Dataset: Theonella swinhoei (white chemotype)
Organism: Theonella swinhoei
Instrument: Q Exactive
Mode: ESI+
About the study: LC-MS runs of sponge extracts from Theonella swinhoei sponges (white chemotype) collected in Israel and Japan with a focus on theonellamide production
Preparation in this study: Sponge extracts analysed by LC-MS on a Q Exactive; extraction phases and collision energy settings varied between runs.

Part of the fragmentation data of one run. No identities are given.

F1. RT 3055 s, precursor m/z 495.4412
55.055 9 / 57.034 18 / 57.071 24 / 59.050 100 / 67.055 26 / 69.071 29 / 71.086 21 / 79.055 10 / 81.070 53 / 83.086 31 / 85.102 13 / 87.045 17 / 93.070 28 / 95.086 60 / 97.065 10 / 97.102 30 / 99.081 8 / 107.086 22 / 109.102 44 / 111.117 14 / 115.076 11 / 117.091 13 / 121.101 35 / 123.117 22 / 135.117 32 / 149.133 21 / 163.148 9 / 227.200 27

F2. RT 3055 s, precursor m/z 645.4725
135.117 3 / 149.133 2 / 157.122 11 / 159.138 2 / 171.138 5 / 173.117 2 / 175.133 28 / 176.136 2 / 191.143 3 / 227.201 9 / 233.175 14 / 264.268 56 / 265.271 3 / 276.269 3 / 278.284 100 / 279.287 13 / 290.284 5 / 291.217 2 / 292.300 4 / 307.262 5 / 309.279 7 / 376.251 3 / 441.292 2 / 449.306 2 / 479.231 3 / 535.295 10 / 591.358 8 / 621.418 3

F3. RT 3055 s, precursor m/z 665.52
157.122 3 / 175.133 6 / 227.200 4 / 233.174 3 / 264.268 88 / 265.272 18 / 266.283 3 / 278.284 100 / 279.287 28 / 280.290 3 / 359.028 6 / 362.236 3 / 376.251 4 / 532.508 3

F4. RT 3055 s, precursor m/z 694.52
149.023 18 / 157.122 24 / 159.138 7 / 173.117 4 / 175.133 71 / 176.137 7 / 184.073 100 / 185.077 6 / 187.075 10 / 227.200 8 / 233.175 30 / 234.178 5 / 251.185 4 / 264.268 5 / 268.263 6 / 278.284 33 / 279.288 7 / 282.279 22 / 290.282 7 / 291.216 6 / 296.294 8 / 307.264 6 / 309.226 5 / 367.268 5 / 522.524 12 / 523.469 4 / 523.529 5 / 677.580 6

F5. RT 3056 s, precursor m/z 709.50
151.148 7 / 155.010 2 / 157.122 8 / 159.138 2 / 165.164 4 / 175.133 22 / 184.074 4 / 207.211 3 / 221.226 3 / 225.221 2 / 227.200 25 / 228.204 4 / 233.174 10 / 255.232 3 / 264.268 4 / 278.284 6 / 282.279 6 / 291.216 3 / 296.294 3 / 299.258 16 / 300.262 4 / 307.263 7 / 313.273 17 / 314.276 4 / 535.472 4 / 537.488 100 / 538.491 43 / 539.493 7

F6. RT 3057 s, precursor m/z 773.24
173.117 7 / 175.133 100 / 176.136 11 / 184.073 34 / 225.043 8 / 227.200 12 / 233.175 48 / 234.178 6 / 264.268 8 / 278.284 8 / 291.216 11 / 299.061 6 / 307.263 29 / 308.268 6 / 309.226 7 / 309.278 8 / 342.301 7 / 354.300 8 / 363.195 8 / 365.211 12 / 367.269 7 / 505.334 7 / 537.488 6 / 563.382 6 / 587.450 6 / 603.543 8 / 679.466 8 / 737.497 8

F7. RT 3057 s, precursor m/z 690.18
149.023 18 / 157.122 17 / 159.138 4 / 175.133 48 / 176.136 4 / 184.073 100 / 197.153 5 / 227.200 22 / 233.174 23 / 234.178 4 / 264.268 6 / 268.263 9 / 276.268 5 / 278.284 29 / 279.287 5 / 282.279 25 / 283.262 12 / 290.284 22 / 291.216 5 / 296.294 8 / 299.061 4 / 304.299 4 / 307.263 10 / 309.277 4 / 590.512 10 / 591.515 12 / 592.519 4 / 679.460 4

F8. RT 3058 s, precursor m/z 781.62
175.133 5 / 199.169 84 / 200.173 14 / 227.200 27 / 228.204 5 / 233.174 3 / 255.231 29 / 256.235 5 / 283.263 100 / 284.266 19 / 285.269 2 / 522.524 5 / 523.529 2

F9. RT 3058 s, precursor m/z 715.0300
157.122 39 / 159.138 8 / 173.117 7 / 175.133 100 / 176.136 11 / 184.073 59 / 197.153 6 / 199.169 9 / 225.042 6 / 227.200 47 / 233.175 44 / 234.178 7 / 251.185 6 / 291.217 11 / 299.060 6 / 307.263 21 / 309.227 6 / 309.279 13 / 349.257 5 / 367.269 6 / 447.291 7 / 505.336 7 / 520.301 10 / 523.471 9 / 524.477 7 / 563.375 7 / 621.419 8 / 679.458 8

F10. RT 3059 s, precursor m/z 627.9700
175.133 54 / 223.063 26 / 225.043 19 / 227.200 71 / 233.174 27 / 264.268 44 / 278.284 78 / 285.009 44 / 286.009 14 / 299.061 40 / 300.062 13 / 355.069 65 / 356.070 26 / 357.068 18 / 359.028 31 / 360.028 13 / 375.195 18 / 431.258 81 / 432.261 24 / 449.304 23 / 461.305 100 / 462.309 41 / 471.326 15 / 487.320 32 / 527.389 36 / 528.392 19 / 571.378 49 / 572.381 27

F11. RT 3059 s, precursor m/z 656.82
137.107 5 / 149.023 5 / 156.032 6 / 157.122 42 / 159.138 12 / 173.117 6 / 173.132 14 / 175.133 100 / 176.136 11 / 199.169 5 / 223.063 5 / 227.200 31 / 233.175 43 / 234.178 7 / 251.185 7 / 264.268 4 / 270.278 10 / 278.284 13 / 282.279 9 / 290.284 29 / 291.216 10 / 307.263 15 / 309.226 8 / 367.269 7 / 505.332 5 / 563.375 5 / 576.494 6 / 621.416 6

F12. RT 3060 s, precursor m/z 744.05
225.042 4 / 233.175 4 / 285.009 10 / 286.009 2 / 299.061 11 / 300.062 4 / 301.059 3 / 307.263 3 / 341.019 2 / 355.069 15 / 356.071 5 / 357.066 2 / 359.028 19 / 360.028 6 / 361.027 3 / 552.506 3 / 741.548 100

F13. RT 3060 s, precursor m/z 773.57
175.133 100 / 176.136 10 / 184.073 35 / 225.043 9 / 227.200 13 / 233.174 52 / 234.178 8 / 264.268 8 / 278.284 8 / 285.009 8 / 291.217 12 / 299.061 14 / 307.262 29 / 349.216 11 / 354.301 9 / 355.069 13 / 359.029 9 / 363.196 11 / 365.213 14 / 383.204 7 / 505.335 8 / 537.487 8 / 585.425 8 / 587.443 8 / 603.547 9 / 621.420 10 / 679.459 10 / 737.499 10

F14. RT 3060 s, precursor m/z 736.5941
57.071 3 / 59.050 5 / 95.086 3 / 227.200 100 / 228.204 14 / 255.232 97 / 256.235 17

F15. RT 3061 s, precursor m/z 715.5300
157.122 37 / 159.138 9 / 173.117 5 / 175.133 100 / 176.136 11 / 184.073 80 / 197.153 5 / 199.169 7 / 215.164 5 / 227.200 47 / 228.204 5 / 233.175 47 / 234.177 7 / 251.185 5 / 291.217 10 / 299.062 5 / 306.278 5 / 307.263 22 / 309.227 6 / 309.278 12 / 367.269 7 / 447.294 5 / 505.334 7 / 520.301 5 / 524.476 6 / 563.376 7 / 621.422 7 / 679.458 6

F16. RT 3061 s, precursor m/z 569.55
135.117 2 / 157.122 4 / 159.138 3 / 175.133 7 / 227.201 6 / 233.174 2 / 257.247 100 / 258.251 20 / 275.258 5 / 278.284 2 / 285.278 14 / 286.281 3 / 309.279 3

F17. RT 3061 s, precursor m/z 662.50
157.122 2 / 175.133 6 / 227.200 4 / 233.174 3 / 264.268 13 / 265.271 2 / 266.284 4 / 276.269 7 / 277.271 2 / 278.284 100 / 279.287 22 / 280.291 2 / 290.284 15 / 291.287 5 / 292.299 9 / 293.303 2 / 296.294 2 / 376.251 4

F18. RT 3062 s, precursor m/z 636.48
133.086 11 / 135.117 7 / 137.107 5 / 149.023 13 / 149.132 5 / 157.122 42 / 159.138 9 / 173.117 6 / 175.133 100 / 176.136 9 / 213.185 6 / 223.063 6 / 225.042 5 / 227.200 13 / 233.174 44 / 234.177 6 / 251.185 6 / 255.231 10 / 257.248 8 / 264.268 36 / 265.273 11 / 284.294 6 / 291.214 9 / 307.263 10 / 309.226 7 / 367.268 7 / 457.263 6 / 619.577 6

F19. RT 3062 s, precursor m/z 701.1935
149.023 9 / 157.122 34 / 159.138 8 / 175.133 100 / 176.136 9 / 184.073 27 / 223.063 11 / 225.043 11 / 227.200 19 / 233.175 49 / 278.284 10 / 285.009 29 / 291.217 11 / 299.061 29 / 307.263 18 / 355.070 32 / 356.070 9 / 359.028 32 / 360.028 8 / 367.269 7 / 447.293 8 / 505.334 10 / 563.375 12 / 602.512 15 / 604.527 22 / 605.531 8 / 621.419 11 / 679.459 11

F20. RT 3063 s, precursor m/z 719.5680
57.034 3 / 57.071 3 / 59.050 13 / 71.086 3 / 81.070 2 / 87.045 2 / 95.086 3 / 117.091 2 / 227.200 100 / 228.204 15 / 255.232 95 / 256.235 17

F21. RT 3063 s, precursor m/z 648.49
157.122 2 / 175.133 6 / 227.200 2 / 233.174 2 / 255.232 2 / 264.268 74 / 265.272 16 / 278.284 100 / 279.287 22 / 362.236 2 / 376.251 3 / 535.296 2

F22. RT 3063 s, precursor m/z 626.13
149.023 15 / 157.122 24 / 175.133 53 / 223.063 23 / 225.042 17 / 227.200 39 / 233.174 22 / 278.284 24 / 282.278 13 / 285.009 46 / 299.061 44 / 300.061 12 / 355.070 56 / 356.070 16 / 359.028 28 / 375.195 17 / 431.258 70 / 432.261 14 / 449.305 22 / 461.304 100 / 462.308 22 / 471.325 15 / 487.320 22 / 515.317 11 / 527.388 38 / 543.383 11 / 571.377 35 / 572.382 11

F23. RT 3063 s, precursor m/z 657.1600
157.122 42 / 159.138 9 / 173.118 5 / 173.132 41 / 174.136 5 / 175.133 100 / 176.136 11 / 185.133 5 / 227.200 28 / 233.175 46 / 234.177 5 / 251.184 5 / 270.279 6 / 278.284 10 / 282.279 6 / 290.284 24 / 291.216 10 / 307.263 12 / 309.227 7 / 357.242 14 / 367.269 8 / 389.251 5 / 425.312 4 / 447.294 9 / 505.333 10 / 563.376 9 / 576.494 4 / 621.421 8

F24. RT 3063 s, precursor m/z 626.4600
149.023 12 / 157.122 22 / 175.133 51 / 223.064 17 / 225.043 17 / 227.200 58 / 233.174 21 / 264.269 15 / 278.284 46 / 285.009 40 / 299.061 37 / 355.070 45 / 356.070 15 / 359.028 24 / 375.195 19 / 431.258 69 / 432.261 14 / 449.305 22 / 461.305 100 / 462.308 27 / 471.326 14 / 487.321 23 / 515.317 10 / 527.388 32 / 528.393 13 / 543.385 13 / 571.378 32 / 572.382 13

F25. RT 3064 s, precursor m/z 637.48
133.086 11 / 135.117 5 / 149.023 20 / 157.122 44 / 165.163 4 / 167.056 6 / 173.117 6 / 175.133 100 / 176.136 5 / 223.063 4 / 225.043 6 / 227.200 11 / 233.175 44 / 238.252 9 / 251.182 5 / 255.232 5 / 285.007 5 / 291.216 10 / 296.295 8 / 299.061 7 / 307.262 9 / 311.292 6 / 367.269 6 / 393.462 5 / 425.310 7 / 527.255 7 / 619.576 11 / 622.819 7

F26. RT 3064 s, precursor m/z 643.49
133.086 9 / 135.117 3 / 157.122 27 / 159.138 7 / 173.117 4 / 175.133 61 / 176.136 4 / 227.200 5 / 233.174 29 / 234.176 4 / 251.184 4 / 264.269 12 / 270.278 8 / 276.269 9 / 278.284 100 / 279.287 19 / 282.278 5 / 290.284 42 / 291.216 7 / 291.287 10 / 292.299 12 / 307.262 9 / 308.265 3 / 367.268 3 / 425.308 3 / 447.292 3 / 505.334 6 / 563.375 5

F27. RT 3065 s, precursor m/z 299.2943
55.055 15 / 57.071 100 / 67.055 7 / 69.071 36 / 71.086 80 / 81.070 17 / 83.086 32 / 85.102 48 / 89.060 29 / 93.071 5 / 95.086 24 / 97.065 9 / 97.102 28 / 103.076 9 / 107.086 7 / 109.102 14 / 111.081 6 / 111.117 9 / 117.091 8 / 121.101 9 / 123.117 6 / 125.096 8 / 133.086 6 / 135.117 8 / 139.112 8 / 149.133 9 / 153.127 6 / 271.263 19

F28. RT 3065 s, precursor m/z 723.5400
151.148 4 / 157.122 8 / 175.133 22 / 176.136 3 / 227.200 100 / 228.204 77 / 229.206 27 / 233.174 10 / 255.232 95 / 256.235 94 / 257.238 32 / 258.241 4 / 278.284 4 / 299.258 5 / 307.263 4 / 313.272 10 / 314.276 3 / 325.274 3 / 535.471 12 / 536.475 4 / 537.487 7 / 538.490 3 / 549.487 7 / 550.490 5 / 551.502 19 / 552.504 8

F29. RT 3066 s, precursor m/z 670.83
157.122 22 / 167.055 6 / 175.133 58 / 176.136 6 / 223.063 7 / 225.043 10 / 227.200 58 / 233.174 28 / 264.268 9 / 265.272 8 / 278.284 13 / 279.287 8 / 285.009 19 / 286.010 6 / 290.284 10 / 291.216 6 / 299.061 15 / 300.062 6 / 307.263 11 / 355.070 14 / 356.070 7 / 359.028 16 / 360.029 13 / 361.026 14 / 563.376 6 / 590.512 100 / 591.515 45 / 592.521 16

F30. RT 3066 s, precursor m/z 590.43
163.148 9 / 175.133 100 / 176.136 11 / 177.112 7 / 177.164 6 / 219.211 15 / 227.200 13 / 233.174 50 / 234.178 6 / 237.220 6 / 247.206 8 / 252.268 6 / 257.247 10 / 258.251 7 / 286.282 7 / 291.217 8 / 291.229 7 / 307.262 17 / 309.226 7 / 321.169 7 / 367.226 6 / 367.268 6 / 368.233 6 / 479.276 11 / 563.374 5 / 572.542 7 / 573.537 15 / 588.440 18

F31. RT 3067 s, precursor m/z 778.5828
175.133 21 / 184.073 10 / 199.169 35 / 223.063 5 / 225.042 5 / 227.200 100 / 228.204 3 / 233.175 13 / 252.268 4 / 255.232 100 / 270.279 3 / 278.284 4 / 283.263 46 / 285.009 12 / 286.010 4 / 287.007 3 / 299.061 15 / 300.062 6 / 301.059 5 / 307.263 6 / 313.273 3 / 355.069 12 / 356.070 8 / 357.068 5 / 359.028 12 / 360.029 7 / 361.026 5 / 737.504 3

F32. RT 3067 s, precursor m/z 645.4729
135.117 2 / 157.122 12 / 159.138 3 / 171.138 3 / 175.133 30 / 176.136 2 / 227.201 8 / 233.174 13 / 264.268 40 / 265.272 3 / 276.269 3 / 278.284 100 / 279.287 14 / 290.284 7 / 291.216 3 / 291.287 4 / 292.299 5 / 296.295 2 / 307.263 4 / 309.279 5 / 376.250 5 / 447.292 3 / 479.234 3 / 505.334 2 / 535.296 10 / 563.377 3 / 591.361 6 / 621.418 3

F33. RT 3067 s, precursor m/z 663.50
175.133 5 / 227.200 3 / 264.268 39 / 265.272 2 / 266.284 3 / 278.284 100 / 279.287 14 / 290.284 8 / 291.287 7 / 292.299 8 / 293.303 2 / 296.294 2 / 376.251 4 / 532.510 3

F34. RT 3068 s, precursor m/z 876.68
227.200 100 / 228.204 16 / 233.174 3 / 307.263 46 / 308.266 10 / 358.196 2

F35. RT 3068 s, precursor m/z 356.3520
55.055 27 / 57.071 83 / 59.050 24 / 67.055 17 / 69.071 100 / 71.086 63 / 73.048 18 / 74.061 19 / 81.070 36 / 83.086 89 / 85.102 35 / 87.045 15 / 89.060 14 / 93.070 14 / 95.086 41 / 97.065 14 / 97.102 81 / 100.076 13 / 107.086 12 / 109.101 28 / 111.081 13 / 111.117 35 / 121.102 22 / 123.117 14 / 135.117 21 / 149.133 14 / 285.009 13 / 354.372 21

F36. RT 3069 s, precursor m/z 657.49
157.122 38 / 158.126 4 / 159.138 8 / 173.132 73 / 174.136 10 / 175.133 100 / 176.136 9 / 185.133 8 / 227.200 21 / 233.175 46 / 234.178 6 / 251.185 5 / 255.210 5 / 270.279 5 / 278.284 7 / 282.278 4 / 290.284 13 / 291.216 11 / 307.263 10 / 309.227 7 / 357.242 22 / 358.246 6 / 367.268 7 / 389.250 5 / 447.293 7 / 505.332 7 / 563.376 8 / 621.419 8

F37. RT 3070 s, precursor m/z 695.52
149.023 17 / 157.122 40 / 159.138 10 / 175.133 100 / 176.136 12 / 184.073 65 / 185.077 11 / 233.175 48 / 264.268 12 / 278.284 73 / 279.288 16 / 282.279 8 / 290.284 28 / 291.217 11 / 291.287 9 / 292.299 11 / 307.263 16 / 309.226 9 / 413.267 16 / 447.294 10 / 511.260 19 / 522.524 29 / 523.536 12 / 563.375 10 / 567.322 10 / 621.421 9 / 677.583 8 / 679.458 8

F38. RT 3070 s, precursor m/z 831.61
175.133 100 / 176.136 11 / 199.169 19 / 219.174 22 / 219.209 8 / 225.043 21 / 227.200 13 / 233.174 51 / 234.178 8 / 239.094 8 / 264.268 10 / 278.284 12 / 285.009 11 / 291.216 12 / 299.061 23 / 307.263 44 / 308.266 9 / 309.278 25 / 313.273 8 / 323.258 9 / 351.195 8 / 355.069 16 / 359.027 15 / 367.268 9 / 551.504 12 / 577.517 8 / 597.430 9 / 829.601 20

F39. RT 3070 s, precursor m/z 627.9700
175.133 47 / 223.064 13 / 225.042 9 / 227.200 55 / 228.204 8 / 233.175 22 / 264.268 38 / 278.284 100 / 279.287 10 / 285.009 25 / 286.010 7 / 299.061 23 / 300.062 7 / 355.069 34 / 356.070 17 / 357.068 11 / 359.028 15 / 360.030 7 / 376.251 9 / 431.258 28 / 432.261 9 / 449.304 7 / 461.305 33 / 462.308 12 / 487.321 10 / 527.387 13 / 571.377 17 / 572.383 8

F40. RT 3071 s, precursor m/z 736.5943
57.071 3 / 59.050 11 / 71.086 2 / 81.070 3 / 95.086 3 / 227.200 100 / 228.204 15 / 255.232 97 / 256.235 17

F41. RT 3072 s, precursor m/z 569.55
121.101 2 / 135.117 2 / 157.122 3 / 159.138 2 / 163.148 2 / 175.133 7 / 219.211 2 / 227.201 6 / 233.174 2 / 257.247 100 / 258.251 19 / 264.268 2 / 275.258 5 / 278.283 3 / 285.278 14 / 286.282 3 / 309.279 10 / 310.281 2

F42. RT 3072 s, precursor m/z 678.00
147.863 3 / 233.175 5 / 264.267 18 / 265.273 4 / 278.284 100 / 279.287 8 / 290.284 66 / 291.287 19 / 292.297 8 / 413.038 5 / 507.360 5 / 545.506 5

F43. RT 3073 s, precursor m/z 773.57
175.133 100 / 176.136 12 / 184.073 41 / 225.043 7 / 227.200 8 / 233.175 51 / 234.177 8 / 255.231 8 / 264.268 11 / 278.283 8 / 291.217 8 / 299.061 12 / 307.262 24 / 309.278 8 / 342.300 7 / 351.195 21 / 354.301 9 / 355.068 12 / 359.028 10 / 361.215 7 / 365.211 10 / 505.332 7 / 585.426 9 / 587.440 8 / 597.430 10 / 621.416 8 / 679.457 10 / 737.500 10

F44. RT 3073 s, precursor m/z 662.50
157.122 5 / 175.133 12 / 227.201 5 / 233.174 6 / 252.268 2 / 264.268 21 / 265.272 5 / 266.284 8 / 276.268 5 / 278.284 100 / 279.287 20 / 290.284 49 / 291.287 14 / 292.299 13 / 293.302 3 / 296.295 5 / 376.251 4

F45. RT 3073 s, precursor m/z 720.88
175.133 5 / 227.200 94 / 228.204 18 / 233.174 4 / 255.232 100 / 256.235 21 / 257.238 2 / 549.488 4 / 550.491 2

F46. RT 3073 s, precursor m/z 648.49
157.122 2 / 175.133 4 / 264.268 66 / 265.272 13 / 278.284 100 / 279.287 23 / 280.292 2 / 362.236 2 / 376.251 3

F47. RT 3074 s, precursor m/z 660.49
157.122 5 / 173.132 4 / 175.133 13 / 233.175 7 / 264.268 24 / 265.272 3 / 276.268 9 / 278.284 92 / 279.287 6 / 290.284 100 / 291.287 25 / 292.299 15 / 307.263 2 / 376.251 3 / 388.252 3 / 389.252 2

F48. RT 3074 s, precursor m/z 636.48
133.086 10 / 135.117 6 / 149.023 15 / 157.122 43 / 158.126 4 / 159.138 9 / 171.102 5 / 173.117 5 / 175.133 100 / 176.136 11 / 199.169 6 / 215.163 4 / 223.063 8 / 225.043 4 / 227.200 6 / 231.159 4 / 233.174 46 / 234.178 7 / 251.185 7 / 257.247 8 / 264.268 18 / 265.273 5 / 282.279 5 / 291.214 9 / 307.262 7 / 309.227 7 / 367.268 7 / 425.311 5

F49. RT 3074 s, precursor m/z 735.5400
199.169 2 / 227.200 96 / 228.204 11 / 255.231 100 / 256.235 12 / 283.263 3

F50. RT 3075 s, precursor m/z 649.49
157.122 5 / 175.133 10 / 233.174 4 / 264.268 72 / 265.271 16 / 278.284 100 / 279.287 24 / 280.293 4 / 376.251 3 / 535.301 3

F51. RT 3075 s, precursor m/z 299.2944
55.055 18 / 57.071 100 / 67.055 9 / 69.071 46 / 71.086 86 / 81.070 22 / 83.086 38 / 85.102 52 / 89.060 35 / 95.086 25 / 97.065 8 / 97.102 32 / 101.060 7 / 103.076 10 / 107.086 8 / 109.102 16 / 111.081 7 / 111.117 10 / 117.091 10 / 121.102 11 / 123.117 7 / 125.096 7 / 131.107 6 / 133.086 8 / 135.117 12 / 139.112 9 / 149.133 10 / 271.263 16
